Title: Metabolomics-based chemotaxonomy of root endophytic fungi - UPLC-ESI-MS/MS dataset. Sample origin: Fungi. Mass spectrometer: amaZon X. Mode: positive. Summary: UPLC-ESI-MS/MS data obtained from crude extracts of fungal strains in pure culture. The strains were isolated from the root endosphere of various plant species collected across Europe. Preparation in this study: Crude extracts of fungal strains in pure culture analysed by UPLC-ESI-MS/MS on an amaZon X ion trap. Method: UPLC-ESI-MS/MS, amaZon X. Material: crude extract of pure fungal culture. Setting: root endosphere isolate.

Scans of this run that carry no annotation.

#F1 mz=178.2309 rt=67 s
-----
    118.109/1
    157.950/1
    158.925/100
    159.926/17
    176.115/2
-----

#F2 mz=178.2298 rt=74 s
-----
    100.928/1
    105.116/2
    149.085/3
    158.071/7
    158.933/100
    159.955/1
    164.834/5
-----

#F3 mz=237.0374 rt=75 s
-----
    108.003/2
    118.021/100
    135.963/1
    150.023/11
    159.078/3
    175.127/2
    176.090/1
    177.043/5
    177.806/1
    177.993/2
    185.125/1
    189.101/1
    191.095/4
    195.040/18
    207.090/3
    217.112/3
    218.122/3
    218.954/3
    219.224/1
    220.050/1
-----

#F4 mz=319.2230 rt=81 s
-----
    151.092/4
    156.117/4
    181.106/4
    187.042/6
    205.061/5
    213.104/5
    215.074/7
    217.093/11
    219.065/6
    231.004/27
    231.973/8
    233.136/6
    249.056/14
    255.104/9
    257.139/6
    265.078/10
    267.017/15
    271.147/5
    283.118/84
    284.140/21
    298.179/4
    299.137/23
    299.361/5
    299.995/6
    300.257/7
    301.131/100
    302.067/16
    303.026/8
-----

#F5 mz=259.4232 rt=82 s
-----
    101.073/6
    103.078/8
    125.076/7
    139.147/8
    149.084/7
    171.022/7
    173.925/100
    177.162/10
    187.133/13
    189.094/8
    191.209/8
    198.209/6
    199.152/6
    202.982/15
    204.021/5
    214.053/7
    221.162/13
    222.946/8
    232.070/7
    232.897/7
    236.885/8
    237.750/9
    239.166/9
    239.807/8
    240.028/18
    240.927/21
    241.243/9
    242.959/10
-----

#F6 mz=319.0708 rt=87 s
-----
    187.010/4
    189.054/5
    202.960/6
    205.059/6
    215.063/4
    217.157/8
    218.944/9
    231.036/43
    232.030/4
    249.050/14
    255.093/6
    257.220/5
    258.156/6
    259.047/4
    261.131/4
    265.146/8
    267.051/29
    275.168/7
    276.988/4
    283.089/96
    284.063/7
    286.147/4
    299.082/29
    299.351/5
    300.230/9
    301.089/100
    302.137/22
    306.803/4
-----

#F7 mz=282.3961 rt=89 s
-----
    121.052/11
    125.095/13
    134.147/8
    135.165/16
    139.130/13
    147.051/14
    149.191/20
    151.115/13
    163.118/19
    165.155/10
    177.120/15
    191.188/10
    223.227/8
    225.107/11
    226.111/23
    227.116/8
    235.134/7
    237.017/7
    239.156/14
    245.205/15
    247.227/100
    248.209/15
    251.096/7
    260.053/9
    263.145/31
    264.156/12
    265.185/75
    266.292/10
-----

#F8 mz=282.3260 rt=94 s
-----
    107.068/12
    111.103/13
    121.093/9
    135.116/23
    137.149/11
    139.171/10
    147.161/8
    149.156/16
    151.167/10
    156.182/7
    163.192/14
    165.156/10
    166.172/8
    177.144/21
    191.189/14
    205.177/7
    215.048/6
    219.183/9
    226.122/9
    237.068/6
    245.270/13
    247.214/98
    248.249/17
    262.096/10
    263.202/56
    264.305/8
    265.237/100
    266.106/8
-----

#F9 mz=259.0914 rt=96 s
-----
    117.138/17
    128.053/10
    131.084/12
    143.053/15
    143.961/16
    146.178/8
    158.152/13
    159.075/16
    174.001/100
    180.147/8
    182.085/9
    187.190/7
    203.114/12
    219.181/13
    221.074/13
    222.173/10
    226.081/8
    226.834/8
    228.845/10
    230.294/8
    233.931/9
    234.245/7
    235.902/12
    239.164/15
    239.820/11
    240.204/11
    241.077/29
    242.050/13
-----

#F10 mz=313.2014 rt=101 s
-----
    109.113/69
    111.147/16
    125.115/19
    137.138/28
    145.087/20
    148.948/17
    167.209/50
    172.170/20
    192.928/15
    199.118/18
    205.991/19
    209.147/18
    219.157/25
    233.235/26
    237.221/25
    252.154/16
    257.165/18
    271.759/19
    277.055/22
    282.899/16
    284.107/31
    293.125/44
    294.076/38
    295.158/100
    296.937/17
    297.183/25
    300.743/27
    302.838/22
-----

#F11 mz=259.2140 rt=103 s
-----
    104.957/11
    109.023/4
    117.160/5
    139.037/10
    140.053/6
    144.158/13
    145.075/7
    173.971/100
    179.179/7
    180.959/7
    187.158/10
    187.959/5
    191.804/7
    197.182/5
    201.053/6
    217.804/5
    222.029/4
    228.147/6
    230.022/7
    235.116/5
    238.029/13
    239.058/13
    239.906/7
    240.196/17
    241.193/18
    242.932/10
-----

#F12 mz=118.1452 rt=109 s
-----
    100.063/100
    107.928/12
-----

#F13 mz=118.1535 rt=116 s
-----
    100.083/100
-----

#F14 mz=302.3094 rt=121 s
-----
    102.111/4
    137.022/3
    156.991/4
    163.178/5
    187.112/3
    189.124/7
    200.101/3
    201.054/4
    217.092/10
    218.126/5
    243.066/4
    257.083/3
    257.250/3
    258.074/5
    260.950/17
    262.061/7
    265.088/12
    278.758/3
    279.071/4
    279.948/4
    282.083/3
    282.301/4
    283.089/100
    284.081/45
    285.110/12
    286.160/4
    286.873/4
    287.211/5
-----

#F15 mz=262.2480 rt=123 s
-----
    126.060/18
    127.147/3
    149.043/4
    157.948/7
    176.049/9
    177.098/87
    178.050/5
    179.065/5
    179.976/7
    189.979/5
    192.087/6
    198.982/4
    201.062/5
    202.021/13
    202.198/11
    204.008/29
    219.015/15
    220.067/100
    221.020/5
    233.029/5
    234.098/30
    234.976/4
    243.127/15
    244.069/52
    244.903/4
    245.092/4
    245.236/4
    250.243/6
-----

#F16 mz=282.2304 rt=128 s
-----
    111.130/16
    114.148/6
    123.156/9
    134.175/20
    135.173/22
    147.061/18
    149.197/15
    163.160/15
    164.148/6
    165.055/6
    177.199/16
    178.114/7
    183.131/7
    191.087/7
    205.114/9
    207.115/7
    212.235/10
    226.050/24
    237.108/23
    239.079/8
    245.119/23
    247.230/97
    248.169/15
    262.068/27
    263.070/26
    263.320/6
    264.025/8
    265.197/100
-----

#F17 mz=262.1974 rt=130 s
-----
    126.063/22
    138.084/6
    151.140/4
    160.179/3
    172.959/8
    175.006/5
    176.040/9
    177.090/91
    178.993/7
    187.924/7
    201.096/3
    202.070/4
    203.956/24
    217.869/5
    218.044/5
    218.984/16
    219.128/4
    220.064/100
    225.023/7
    227.991/4
    232.144/5
    234.022/9
    237.801/14
    241.798/5
    243.149/12
    244.053/75
    245.062/9
    246.990/4
-----

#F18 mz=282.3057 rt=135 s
-----
    121.095/6
    125.132/8
    128.119/7
    135.132/10
    147.075/5
    149.193/15
    151.039/5
    152.897/5
    163.140/17
    165.168/12
    171.084/6
    177.180/14
    191.167/18
    205.168/5
    209.153/6
    221.150/7
    225.078/5
    226.102/15
    237.034/7
    238.101/7
    245.233/10
    247.198/100
    248.135/10
    262.063/6
    263.094/24
    263.233/8
    265.269/75
    266.224/13
-----

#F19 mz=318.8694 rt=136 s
-----
    156.144/5
    204.990/8
    211.116/9
    217.068/8
    219.007/7
    230.927/19
    231.099/8
    247.029/4
    249.019/11
    255.177/3
    256.065/5
    257.089/10
    258.130/4
    259.012/6
    265.093/12
    266.066/4
    267.003/19
    273.112/5
    275.074/5
    283.090/81
    284.079/9
    288.932/4
    290.849/4
    299.148/37
    299.973/12
    300.235/3
    301.118/100
    302.027/10
-----

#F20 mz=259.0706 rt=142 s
-----
    129.170/17
    139.013/9
    149.112/16
    154.991/8
    159.116/10
    173.972/100
    176.085/12
    187.134/15
    188.065/10
    191.053/14
    203.023/8
    211.053/8
    214.192/22
    221.052/15
    223.178/9
    230.089/10
    231.062/21
    233.892/15
    235.847/8
    237.166/10
    238.771/10
    239.045/18
    239.866/24
    240.180/17
    241.094/27
    245.991/8
    256.089/8
-----

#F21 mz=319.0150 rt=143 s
-----
    150.995/4
    162.031/4
    180.163/3
    187.007/6
    210.769/5
    210.966/5
    211.132/5
    217.088/5
    219.047/10
    231.028/32
    232.042/6
    236.935/5
    247.023/8
    248.986/11
    249.237/4
    249.981/9
    255.044/7
    257.068/8
    261.081/7
    265.065/13
    267.052/13
    283.100/81
    284.101/15
    291.014/5
    299.152/32
    300.183/19
    301.077/100
    302.092/15
-----

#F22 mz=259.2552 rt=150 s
-----
    102.086/25
    121.116/12
    123.115/8
    126.991/11
    141.139/11
    144.110/14
    145.117/21
    151.087/7
    159.115/7
    173.036/8
    173.199/10
    174.000/100
    178.928/8
    182.835/8
    187.065/21
    200.197/15
    205.115/7
    215.116/10
    219.053/11
    221.147/8
    230.975/11
    233.243/8
    236.242/8
    239.199/29
    239.844/19
    240.153/42
    241.010/57
    242.016/37
-----

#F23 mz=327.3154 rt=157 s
-----
    159.080/5
    171.116/8
    185.162/9
    187.161/3
    189.001/3
    195.108/9
    201.113/4
    203.111/5
    213.124/49
    231.070/32
    232.142/8
    241.120/5
    249.101/100
    250.101/11
    255.096/9
    266.936/3
    273.105/35
    274.105/7
    285.098/7
    291.091/53
    292.167/8
    305.151/3
    307.924/4
    308.153/4
    309.090/98
    310.155/12
    311.155/7
    317.116/3
-----

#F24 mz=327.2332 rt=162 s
-----
    131.082/5
    145.171/7
    171.126/10
    185.117/10
    189.155/5
    195.147/7
    203.073/7
    205.992/4
    213.133/61
    231.055/32
    232.053/6
    247.063/9
    249.104/73
    250.117/6
    251.053/6
    265.051/6
    267.008/5
    273.082/42
    282.162/5
    291.115/51
    292.088/11
    299.789/5
    307.048/10
    307.988/6
    309.123/100
    310.132/16
    311.162/7
    324.706/5
-----

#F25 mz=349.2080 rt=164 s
-----
    122.959/28
    151.135/97
    199.959/38
    218.022/32
    219.045/72
    228.022/31
    228.960/36
    238.127/53
    245.209/30
    251.062/29
    252.177/36
    259.892/42
    271.085/51
    287.172/47
    289.147/31
    290.074/63
    307.098/62
    322.061/77
    323.744/28
    329.033/72
    330.174/55
    330.916/35
    331.169/100
    332.029/68
    333.127/48
    333.356/34
    334.928/37
    346.844/36
-----

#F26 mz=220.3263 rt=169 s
-----
    113.114/18
    123.991/13
    131.147/10
    133.052/3
    135.146/4
    144.084/5
    149.129/21
    155.107/6
    161.082/70
    163.210/6
    171.898/4
    175.084/10
    177.022/4
    178.061/6
    183.021/5
    191.039/7
    192.062/6
    200.110/12
    201.055/84
    202.101/100
    203.146/19
-----

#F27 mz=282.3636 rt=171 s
-----
    109.060/13
    121.159/14
    123.082/7
    134.079/9
    135.082/22
    137.106/9
    149.171/15
    151.098/11
    163.160/21
    165.211/7
    177.227/9
    191.139/8
    195.186/8
    211.055/9
    222.146/8
    226.069/24
    236.122/8
    236.968/13
    244.117/7
    245.234/12
    247.238/100
    248.195/13
    254.113/13
    262.029/6
    263.192/59
    264.141/22
    265.243/99
    266.324/14
-----

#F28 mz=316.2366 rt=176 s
-----
    102.132/100
    103.141/6
    123.132/34
    124.142/5
    128.042/4
    133.022/4
    139.079/3
    184.043/8
    187.142/2
    188.998/2
    209.052/4
    220.115/2
    231.061/4
    242.195/3
    260.148/2
    267.108/4
    270.836/3
    281.094/3
    286.069/3
    287.709/3
    296.164/4
    296.711/3
    297.143/19
    298.081/8
    298.770/2
    299.103/19
    299.827/2
    311.963/2
-----

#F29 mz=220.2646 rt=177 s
-----
    109.053/15
    111.080/11
    118.044/9
    131.050/13
    144.053/11
    149.141/17
    155.008/46
    159.127/35
    161.120/34
    163.074/23
    173.062/11
    175.126/23
    189.147/11
    191.098/24
    196.928/8
    200.174/15
    200.829/70
    201.072/100
    202.098/19
    203.013/52
-----

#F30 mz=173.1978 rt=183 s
-----
    130.891/22
    138.147/100
    140.990/81
    148.995/8
    153.146/75
-----
